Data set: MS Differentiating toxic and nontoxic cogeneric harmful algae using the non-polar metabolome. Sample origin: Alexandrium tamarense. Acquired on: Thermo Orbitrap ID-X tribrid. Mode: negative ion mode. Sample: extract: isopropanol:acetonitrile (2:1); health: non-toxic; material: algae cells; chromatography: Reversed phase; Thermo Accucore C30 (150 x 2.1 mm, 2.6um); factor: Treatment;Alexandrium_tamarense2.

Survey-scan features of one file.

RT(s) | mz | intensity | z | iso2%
159 | 927.634 | 6.4e5 | 1 | -
159 | 992.523 | 4.8e5 | - | -
160 | 1089.510 | 7.1e5 | - | -
160 | 173.436 | 4.0e5 | - | -
160 | 1186.772 | 1.7e5 | - | -
160 | 1860.062 | 8.7e5 | 1 | 92
160 | 597.391 | 5.7e5 | 1 | -
160 | 902.549 | 4.8e5 | 1 | -
160 | 255.233 | 4.5e5 | - | -
160 | 555.499 | 2.1e5 | - | -
160 | 1975.063 | 1.5e5 | - | -
161 | 1689.972 | 5.9e5 | 1 | 83
161 | 891.657 | 3.6e5 | 1 | -
161 | 797.443 | 2.9e5 | - | -
161 | 672.488 | 2.4e5 | - | -
161 | 883.468 | 2.4e5 | 1 | -
161 | 748.429 | 2.0e5 | - | -
161 | 696.505 | 1.7e5 | - | -
162 | 479.339 | 5.3e5 | 1 | -
162 | 281.249 | 5.3e5 | - | -
162 | 1017.471 | 2.8e5 | - | -
162 | 838.605 | 2.7e5 | - | -
162 | 559.379 | 1.5e5 | - | -
163 | 695.453 | 3.4e5 | - | -
163 | 508.233 | 1.6e5 | - | -
163 | 160.974 | 1.5e5 | - | -
163 | 1022.658 | 6.0e5 | 1 | -
163 | 853.478 | 3.5e5 | 1 | -
163 | 405.299 | 2.9e5 | - | -
163 | 382.174 | 2.8e5 | - | -
163 | 671.453 | 2.5e5 | - | -
163 | 576.430 | 2.2e5 | - | -
163 | 159.979 | 1.8e5 | - | -
163 | 669.458 | 1.8e5 | - | -
164 | 719.453 | 7.1e5 | 1 | -
164 | 439.416 | 6.8e5 | 1 | -
164 | 637.468 | 6.1e5 | 1 | -
164 | 670.472 | 4.9e5 | 1 | -
164 | 1303.670 | 3.8e5 | 1 | -
164 | 774.516 | 3.6e5 | - | -
164 | 769.466 | 2.3e5 | - | -
164 | 774.574 | 2.2e5 | - | -
164 | 431.299 | 2.2e5 | - | -
164 | 775.456 | 2.1e5 | - | -
164 | 639.556 | 2.0e5 | - | -
164 | 490.355 | 1.7e5 | - | -
164 | 607.530 | 1.7e5 | - | -
164 | 838.496 | 1.7e5 | - | -
164 | 1018.475 | 1.4e5 | - | -
164 | 577.483 | 7.5e5 | 1 | -
164 | 870.454 | 6.7e5 | 1 | -
164 | 658.482 | 6.4e5 | 1 | 26
164 | 837.548 | 5.5e5 | 1 | -
164 | 369.337 | 5.2e5 | 1 | -
164 | 742.466 | 5.1e5 | 1 | -
164 | 341.269 | 4.9e5 | - | -
164 | 855.595 | 4.8e5 | 1 | -
164 | 989.548 | 4.4e5 | - | -
164 | 780.521 | 4.4e5 | 1 | -
164 | 858.574 | 4.2e5 | - | -
164 | 649.541 | 4.1e5 | - | -
164 | 339.290 | 3.9e5 | - | -
164 | 509.458 | 3.8e5 | - | -
164 | 865.543 | 3.7e5 | - | -
164 | 809.449 | 3.6e5 | 1 | -
164 | 1045.532 | 3.5e5 | - | -
164 | 527.396 | 3.5e5 | - | -
164 | 740.451 | 3.4e5 | - | -
164 | 713.464 | 2.9e5 | 1 | -
164 | 887.541 | 2.8e5 | - | -
164 | 649.408 | 2.7e5 | - | -
164 | 1165.617 | 2.7e5 | 1 | -
164 | 395.353 | 2.7e5 | - | -
164 | 637.386 | 2.4e5 | - | -
164 | 729.433 | 2.4e5 | - | -
164 | 882.578 | 2.3e5 | - | -
164 | 549.490 | 2.2e5 | - | -
164 | 851.564 | 2.1e5 | - | -
164 | 677.457 | 1.9e5 | - | -
164 | 738.561 | 1.8e5 | - | -
164 | 731.474 | 1.7e5 | - | -
164 | 622.513 | 1.5e5 | - | -
164 | 383.317 | 1.5e5 | - | -
165 | 492.370 | 8.7e5 | 1 | -
165 | 785.452 | 3.4e5 | 1 | -
165 | 757.466 | 2.9e5 | - | -
165 | 697.407 | 2.8e5 | 1 | -
165 | 738.457 | 2.8e5 | 1 | -
165 | 684.487 | 2.5e5 | - | -
165 | 580.385 | 1.8e5 | - | -
165 | 397.369 | 1.5e5 | - | -
165 | 383.353 | 1.5e5 | - | -
165 | 684.507 | 1.5e5 | - | -
165 | 873.504 | 6.2e5 | 1 | -
165 | 787.464 | 5.8e5 | 1 | -
165 | 587.431 | 5.4e5 | - | -
165 | 1744.015 | 4.7e5 | 1 | 61
165 | 861.593 | 4.6e5 | 1 | -
165 | 699.422 | 4.4e5 | 1 | -
165 | 765.604 | 3.3e5 | 1 | -
165 | 173.436 | 2.4e5 | - | -
165 | 1132.757 | 2.3e5 | - | -
165 | 1031.812 | 2.0e5 | - | -
165 | 625.459 | 1.9e5 | - | -
165 | 511.474 | 1.7e5 | - | -
165 | 650.508 | 1.7e5 | - | -
165 | 807.636 | 1.6e5 | - | -
165 | 835.467 | 1.5e5 | - | -
166 | 815.598 | 5.7e5 | 1 | -
166 | 443.273 | 3.3e5 | - | -
166 | 828.454 | 9.0e5 | 1 | -
166 | 897.569 | 5.2e5 | 1 | -
166 | 764.424 | 2.1e5 | - | -
166 | 857.506 | 2.0e5 | - | -
166 | 710.485 | 1.8e5 | 1 | -
166 | 696.456 | 1.5e5 | - | -
166 | 1364.849 | 1.3e5 | - | -
167 | 682.526 | 5.4e5 | 1 | -
167 | 1768.015 | 4.7e5 | 1 | 81
167 | 765.459 | 4.5e5 | 1 | -
167 | 735.436 | 2.9e5 | - | -
167 | 859.577 | 2.0e5 | - | -
167 | 1941.233 | 1.9e5 | - | -
167 | 836.471 | 1.6e5 | - | -
167 | 1531.924 | 1.5e5 | - | -
168 | 480.370 | 5.4e5 | - | -
168 | 457.402 | 2.5e5 | 1 | -
168 | 1069.536 | 2.1e5 | - | -
168 | 991.519 | 1.4e5 | - | -
168 | 835.525 | 4.7e5 | 1 | -
168 | 783.436 | 2.2e5 | - | -
168 | 711.449 | 1.7e5 | - | -
168 | 847.521 | 1.6e5 | - | -
168 | 665.463 | 1.4e5 | - | -
169 | 657.412 | 9.1e5 | 1 | -
169 | 780.473 | 7.2e5 | 1 | -
169 | 656.466 | 4.5e5 | - | -
169 | 821.553 | 1.6e5 | 1 | -
169 | 733.490 | 1.6e5 | - | -
169 | 541.412 | 4.9e5 | - | -
169 | 565.520 | 3.5e5 | - | -
169 | 649.468 | 3.4e5 | 1 | -
169 | 637.432 | 2.8e5 | 1 | -
169 | 957.636 | 2.6e5 | - | -
169 | 561.415 | 2.5e5 | - | -
169 | 837.483 | 2.3e5 | - | -
169 | 451.416 | 2.3e5 | - | -
169 | 795.543 | 1.5e5 | - | -
169 | 653.572 | 1.5e5 | - | -
169 | 690.467 | 1.4e5 | - | -
169 | 772.558 | 1.4e5 | - | -
169 | 682.534 | 1.3e5 | - | -
170 | 524.478 | 4.0e5 | - | -
170 | 734.483 | 3.7e5 | - | -
170 | 862.548 | 3.6e5 | 1 | -
170 | 593.515 | 3.4e5 | - | -
170 | 833.509 | 3.0e5 | - | -
170 | 591.499 | 2.4e5 | - | -
170 | 510.462 | 1.7e5 | - | -
170 | 702.479 | 1.6e5 | - | -
170 | 667.421 | 1.6e5 | - | -
170 | 765.625 | 1.5e5 | - | -
170 | 673.468 | 1.4e5 | - | -
170 | 903.657 | 1.3e5 | - | -
170 | 967.666 | 9.2e5 | 1 | 28
170 | 715.418 | 4.4e5 | 1 | -
170 | 825.471 | 3.4e5 | 1 | 34
170 | 957.553 | 2.6e5 | - | -
170 | 881.575 | 2.4e5 | - | -
170 | 1771.034 | 2.1e5 | - | -
171 | 1072.556 | 7.1e5 | - | -
171 | 634.469 | 4.7e5 | - | -
171 | 635.472 | 3.1e5 | - | -
171 | 756.527 | 2.9e5 | 1 | -
171 | 669.514 | 2.5e5 | - | -
171 | 949.699 | 1.9e5 | - | -
171 | 820.475 | 1.4e5 | - | -
171 | 931.689 | 5.7e5 | 1 | -
171 | 958.550 | 3.1e5 | - | -
171 | 533.459 | 2.9e5 | - | -
171 | 727.455 | 1.7e5 | 1 | -
172 | 830.470 | 8.7e5 | 1 | -
172 | 957.559 | 7.2e5 | 1 | -
172 | 173.436 | 3.7e5 | - | -
172 | 1117.542 | 3.6e5 | 1 | -
172 | 788.486 | 2.7e5 | - | -
172 | 564.435 | 2.0e5 | - | -
172 | 993.682 | 1.9e5 | - | -
172 | 819.636 | 1.3e5 | - | -
173 | 1916.125 | 6.1e5 | 1 | 61
173 | 767.475 | 5.2e5 | 1 | -
173 | 861.483 | 4.6e5 | 1 | -
173 | 1726.039 | 4.6e5 | 1 | 45
173 | 563.431 | 3.4e5 | - | -
173 | 590.446 | 2.9e5 | - | -
173 | 740.532 | 2.8e5 | - | -
173 | 761.487 | 1.8e5 | - | -
173 | 806.916 | 1.8e5 | - | -
173 | 820.123 | 1.6e5 | - | -
173 | 1037.239 | 1.6e5 | - | -
173 | 679.396 | 1.5e5 | - | -
173 | 767.465 | 1.4e5 | - | -
173 | 839.564 | 4.8e5 | - | -
173 | 925.463 | 2.5e5 | - | -
173 | 1491.919 | 2.3e5 | 1 | -
173 | 868.486 | 2.1e5 | - | -
173 | 621.437 | 1.5e5 | - | -
173 | 994.576 | 1.4e5 | - | -
173 | 963.471 | 1.4e5 | - | -
174 | 680.511 | 3.4e5 | 1 | -
174 | 1073.558 | 2.7e5 | - | -
174 | 765.486 | 2.6e5 | - | -
174 | 695.583 | 2.5e5 | 1 | -
174 | 425.364 | 8.8e5 | 1 | -
174 | 580.339 | 4.4e5 | 1 | -
174 | 637.386 | 3.4e5 | 1 | -
174 | 783.506 | 2.9e5 | 1 | -
174 | 662.464 | 2.5e5 | - | -
174 | 750.478 | 1.5e5 | - | -
175 | 639.448 | 7.4e5 | 1 | -
175 | 521.459 | 6.4e5 | - | -
175 | 637.541 | 5.9e5 | 1 | -
175 | 1027.564 | 3.2e5 | 1 | -
175 | 589.447 | 2.6e5 | - | -
175 | 566.523 | 1.7e5 | - | -
175 | 715.479 | 1.7e5 | - | -
175 | 851.513 | 1.5e5 | - | -
175 | 731.474 | 1.4e5 | - | -
175 | 821.615 | 1.4e5 | - | -
175 | 950.600 | 5.4e5 | 1 | -
175 | 787.467 | 3.8e5 | - | -
175 | 680.474 | 3.5e5 | 1 | -
175 | 625.385 | 3.4e5 | 1 | -
175 | 563.504 | 3.0e5 | - | -
175 | 1938.134 | 1.6e5 | 1 | -
176 | 669.437 | 2.4e5 | 1 | -
176 | 770.543 | 1.8e5 | - | -
176 | 626.508 | 1.7e5 | - | -
176 | 447.276 | 1.5e5 | - | -
176 | 710.503 | 1.3e5 | - | -
176 | 711.423 | 8.7e5 | 1 | -
176 | 663.448 | 3.2e5 | 1 | 26
176 | 732.467 | 2.7e5 | 1 | -
176 | 655.413 | 2.4e5 | 1 | -
176 | 525.490 | 1.8e5 | 1 | -
176 | 405.017 | 1.4e5 | - | -
177 | 898.626 | 8.5e5 | 1 | 24
177 | 823.569 | 8.1e5 | 1 | 15
177 | 579.499 | 7.6e5 | 1 | -
177 | 664.479 | 5.0e5 | 1 | -
177 | 577.483 | 4.3e5 | 1 | -
177 | 1002.689 | 3.3e5 | 1 | -
177 | 1047.552 | 3.1e5 | 1 | -
177 | 623.452 | 3.0e5 | 1 | -
177 | 611.525 | 3.0e5 | 1 | -
177 | 560.398 | 2.8e5 | - | -
177 | 689.500 | 2.5e5 | - | -
177 | 647.453 | 2.3e5 | - | -
177 | 522.462 | 2.2e5 | - | -
177 | 159.975 | 2.2e5 | - | -
177 | 693.494 | 2.2e5 | 1 | -
177 | 463.416 | 2.1e5 | - | -
177 | 707.547 | 1.9e5 | - | -
177 | 636.529 | 1.8e5 | - | -
177 | 927.533 | 1.7e5 | - | -
177 | 650.544 | 1.6e5 | - | -
177 | 609.473 | 1.5e5 | - | -
177 | 403.346 | 1.5e5 | - | -
177 | 525.417 | 1.5e5 | - | -
177 | 701.440 | 1.5e5 | - | -
177 | 355.019 | 1.5e5 | - | -
177 | 487.395 | 1.4e5 | - | -
177 | 881.575 | 1.4e5 | - | -
177 | 854.583 | 1.3e5 | - | -
177 | 959.565 | 1.3e5 | - | -
177 | 462.359 | 7.5e5 | 1 | -
177 | 867.559 | 5.7e5 | 1 | -
177 | 467.448 | 5.3e5 | 1 | -
177 | 806.564 | 5.1e5 | 1 | -
177 | 778.457 | 4.5e5 | 1 | -
177 | 409.369 | 2.8e5 | - | -
177 | 547.474 | 2.4e5 | 1 | -
177 | 527.353 | 2.0e5 | - | -
177 | 709.599 | 2.0e5 | - | -
177 | 678.495 | 1.8e5 | 1 | -
177 | 654.450 | 1.7e5 | - | -
177 | 749.452 | 1.5e5 | - | -
177 | 652.524 | 1.4e5 | - | -
177 | 668.555 | 1.4e5 | - | -
177 | 723.542 | 1.3e5 | - | -
178 | 883.483 | 7.4e5 | 1 | -
178 | 696.514 | 4.6e5 | 1 | -
178 | 705.429 | 4.5e5 | 1 | 36
178 | 565.447 | 4.5e5 | 1 | -
178 | 929.472 | 3.2e5 | 1 | -
178 | 691.479 | 3.0e5 | 1 | -
178 | 805.467 | 2.7e5 | - | -
178 | 299.099 | 2.3e5 | - | -
179 | 827.496 | 6.0e5 | 1 | -
179 | 1255.671 | 3.2e5 | 1 | 49
179 | 853.579 | 2.6e5 | - | -
179 | 686.477 | 2.5e5 | 1 | -
179 | 781.620 | 1.5e5 | - | -
179 | 736.498 | 1.4e5 | - | -
179 | 1609.993 | 3.3e5 | 1 | 58
179 | 814.548 | 2.8e5 | 1 | -
180 | 465.396 | 8.6e5 | 1 | -
180 | 953.473 | 7.1e5 | 1 | 19
180 | 668.510 | 6.7e5 | 1 | -
180 | 860.589 | 5.2e5 | - | -
180 | 856.485 | 1.8e5 | - | -
180 | 591.463 | 1.7e5 | - | -
180 | 301.217 | 1.3e5 | - | -
180 | 829.467 | 8.7e5 | 1 | 29
180 | 618.458 | 6.6e5 | 1 | -
180 | 1631.981 | 5.2e5 | 1 | -
180 | 1824.077 | 3.0e5 | 1 | 60
180 | 346.177 | 2.4e5 | - | -
180 | 832.468 | 2.2e5 | - | -
180 | 793.490 | 1.7e5 | - | -
180 | 707.474 | 1.4e5 | 1 | -
180 | 705.472 | 1.3e5 | - | -
181 | 1732.014 | 4.0e5 | 1 | 90
181 | 172.830 | 3.0e5 | - | -
181 | 168.836 | 2.8e5 | - | -
181 | 1097.568 | 1.3e5 | - | -
181 | 170.833 | 5.6e5 | - | -
181 | 940.513 | 3.3e5 | - | -
181 | 835.501 | 2.3e5 | 1 | -
181 | 651.484 | 2.1e5 | 1 | -
181 | 828.518 | 1.7e5 | 1 | -
181 | 742.498 | 1.6e5 | - | -
182 | 383.353 | 6.6e5 | 1 | -
182 | 851.495 | 4.5e5 | 1 | -
182 | 897.570 | 2.3e5 | 1 | -
182 | 721.526 | 2.0e5 | - | -
182 | 812.470 | 1.6e5 | - | -
182 | 1005.502 | 1.6e5 | 1 | -
182 | 577.520 | 1.4e5 | - | -
182 | 539.506 | 2.8e5 | 1 | -
182 | 771.484 | 2.5e5 | 1 | -
182 | 1771.114 | 1.9e5 | 1 | -
182 | 957.636 | 1.5e5 | - | -
182 | 1051.255 | 1.5e5 | - | -
183 | 967.665 | 7.6e5 | 1 | 24
183 | 683.474 | 3.2e5 | 1 | -
183 | 859.546 | 1.9e5 | - | -
184 | 846.574 | 3.4e5 | 1 | -
184 | 821.995 | 1.7e5 | 2 | -
184 | 1044.603 | 1.4e5 | - | -
184 | 837.585 | 1.7e5 | 1 | -
184 | 802.548 | 1.4e5 | - | -
185 | 1093.617 | 7.9e5 | 1 | 17
185 | 781.478 | 6.3e5 | 1 | -
185 | 931.689 | 4.2e5 | 1 | 24
185 | 505.333 | 3.4e5 | 1 | -
185 | 797.452 | 2.7e5 | 1 | -
185 | 883.483 | 2.6e5 | - | -
185 | 1072.520 | 2.3e5 | 1 | -
185 | 597.546 | 1.3e5 | - | -
185 | 439.380 | 6.1e5 | - | -
185 | 764.436 | 4.8e5 | 1 | 31
185 | 704.495 | 4.4e5 | 1 | -
185 | 816.481 | 3.6e5 | 1 | -
185 | 666.495 | 2.5e5 | - | -
185 | 159.975 | 2.3e5 | - | -
185 | 832.476 | 2.1e5 | - | -
185 | 672.497 | 1.8e5 | - | -
185 | 929.473 | 1.6e5 | - | -
186 | 479.448 | 8.2e5 | - | -
186 | 678.495 | 2.7e5 | - | -
186 | 1687.092 | 2.6e5 | 1 | -
186 | 702.472 | 2.5e5 | - | -
186 | 231.932 | 2.3e5 | - | -
186 | 625.541 | 1.9e5 | 1 | -
186 | 1613.012 | 1.5e5 | - | -
186 | 605.397 | 1.3e5 | - | -
186 | 669.404 | 7.2e5 | 1 | -
186 | 1543.056 | 3.3e5 | 1 | 70
186 | 953.494 | 2.6e5 | 1 | -
186 | 384.189 | 2.2e5 | - | -
186 | 791.511 | 2.2e5 | 1 | -
186 | 796.505 | 1.9e5 | 1 | -
186 | 792.473 | 1.4e5 | - | -
187 | 896.517 | 4.2e5 | 1 | -
187 | 481.463 | 3.2e5 | 1 | -
187 | 855.595 | 2.3e5 | 1 | -
187 | 173.435 | 2.3e5 | - | -
187 | 760.454 | 2.1e5 | 1 | -
187 | 1024.464 | 1.8e5 | - | -
187 | 795.506 | 1.7e5 | - | -
187 | 1592.019 | 1.4e5 | 1 | -
187 | 308.998 | 1.4e5 | - | -
187 | 790.548 | 8.6e5 | 1 | 20
187 | 788.486 | 4.5e5 | - | -
187 | 283.265 | 3.3e5 | - | -
187 | 1673.098 | 3.2e5 | 1 | 73
187 | 669.452 | 2.6e5 | 1 | -
187 | 1253.774 | 2.6e5 | 1 | 44
187 | 716.487 | 1.8e5 | - | -
